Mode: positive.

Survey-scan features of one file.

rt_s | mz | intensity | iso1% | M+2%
183 | 114.969 | 1.3e1 | - | -
183 | 502.130 | 1.2e1 | - | -
183 | 110.016 | 9.1e0 | - | -
183 | 372.007 | 3.0e0 | - | -
183 | 136.077 | 3.0e0 | - | -
184 | 126.953 | 8.1e0 | - | -
185 | 229.164 | 3.6e1 | - | -
185 | 434.127 | 6.1e0 | - | -
185 | 129.039 | 6.1e0 | - | -
185 | 100.003 | 3.0e0 | - | -
186 | 115.969 | 1.8e1 | - | -
186 | 133.936 | 3.0e0 | - | -
186 | 301.118 | 2.0e0 | - | -
186 | 392.189 | 6.1e0 | - | -
186 | 172.012 | 5.1e0 | - | -
186 | 435.147 | 5.1e0 | - | -
186 | 147.044 | 3.0e0 | - | -
187 | 142.974 | 6.9e0 | - | -
187 | 115.088 | 3.4e0 | - | -
188 | 111.984 | 1.6e1 | - | -
188 | 182.963 | 1.1e1 | - | -
189 | 399.023 | 2.0e0 | - | -
190 | 159.950 | 4.6e0 | - | -
191 | 114.978 | 1.2e1 | - | -
192 | 190.083 | 8.1e0 | - | -
192 | 102.033 | 4.1e0 | - | -
192 | 145.923 | 9.1e0 | - | -
193 | 186.962 | 2.8e1 | - | -
193 | 137.059 | 5.1e0 | - | -
194 | 202.943 | 6.1e0 | - | -
194 | 127.040 | 5.1e0 | - | -
195 | 102.095 | 7.1e0 | - | -
195 | 141.002 | 3.0e0 | - | -
196 | 114.091 | 3.0e0 | - | -
197 | 359.230 | 3.6e1 | - | -
197 | 159.960 | 1.0e1 | - | -
198 | 126.948 | 3.3e0 | - | -
198 | 158.005 | 7.1e0 | - | -
199 | 141.962 | 5.3e1 | - | -
199 | 111.980 | 1.5e1 | - | -
199 | 513.068 | 1.0e1 | - | -
200 | 261.146 | 3.9e1 | - | -
200 | 110.019 | 1.5e1 | - | -
203 | 156.980 | 1.1e1 | - | -
204 | 130.971 | 6.4e1 | - | -
204 | 576.302 | 3.0e0 | - | -
204 | 259.119 | 3.1e1 | - | -
204 | 100.510 | 1.0e1 | - | -
204 | 249.063 | 4.1e0 | - | -
205 | 159.963 | 7.1e0 | - | -
205 | 127.954 | 3.0e0 | - | -
206 | 285.077 | 3.0e0 | - | -
208 | 182.980 | 1.1e1 | - | -
209 | 141.960 | 4.9e1 | - | -
210 | 171.153 | 7.1e0 | - | -
210 | 111.017 | 3.4e1 | - | -
210 | 115.965 | 1.6e1 | - | -
211 | 142.961 | 8.1e0 | - | -
211 | 114.991 | 8.0e0 | - | -
211 | 112.022 | 9.8e0 | - | -
211 | 139.996 | 8.1e0 | - | -
211 | 151.946 | 4.1e0 | - | -
212 | 113.967 | 6.2e1 | - | -
212 | 111.986 | 1.4e1 | - | -
213 | 347.131 | 6.9e1 | - | -
213 | 117.092 | 2.5e1 | - | -
215 | 147.045 | 1.4e1 | - | -
215 | 115.961 | 1.3e1 | - | -
215 | 117.964 | 6.1e0 | - | -
215 | 141.961 | 4.3e1 | - | -
216 | 619.077 | 1.5e1 | - | -
216 | 126.956 | 5.1e0 | - | -
216 | 604.126 | 2.9e1 | - | -
216 | 193.942 | 4.1e0 | - | -
217 | 115.965 | 7.5e0 | - | -
217 | 438.195 | 8.2e1 | - | -
218 | 436.173 | 5.9e1 | 27 | -
218 | 143.955 | 9.7e0 | - | -
219 | 114.972 | 1.3e1 | - | -
219 | 258.890 | 4.1e0 | - | -
220 | 128.951 | 5.6e1 | - | -
220 | 450.102 | 1.8e1 | - | -
221 | 112.017 | 1.2e1 | - | -
222 | 113.964 | 6.2e1 | - | -
222 | 141.962 | 6.0e1 | - | -
222 | 773.220 | 2.1e1 | - | -
223 | 130.969 | 6.7e1 | - | -
223 | 171.999 | 1.2e1 | - | -
226 | 265.157 | 4.3e1 | - | -
226 | 169.978 | 1.7e1 | - | -
226 | 100.509 | 1.2e1 | - | -
226 | 110.014 | 1.3e1 | - | -
226 | 114.976 | 1.2e1 | - | -
226 | 159.100 | 4.1e0 | - | -
227 | 744.216 | 9.1e0 | - | -
228 | 338.060 | 1.0e1 | - | -
228 | 241.882 | 7.1e0 | - | -
228 | 117.954 | 6.1e0 | - | -
228 | 1161.290 | 7.6e1 | - | -
229 | 579.133 | 7.8e1 | - | -
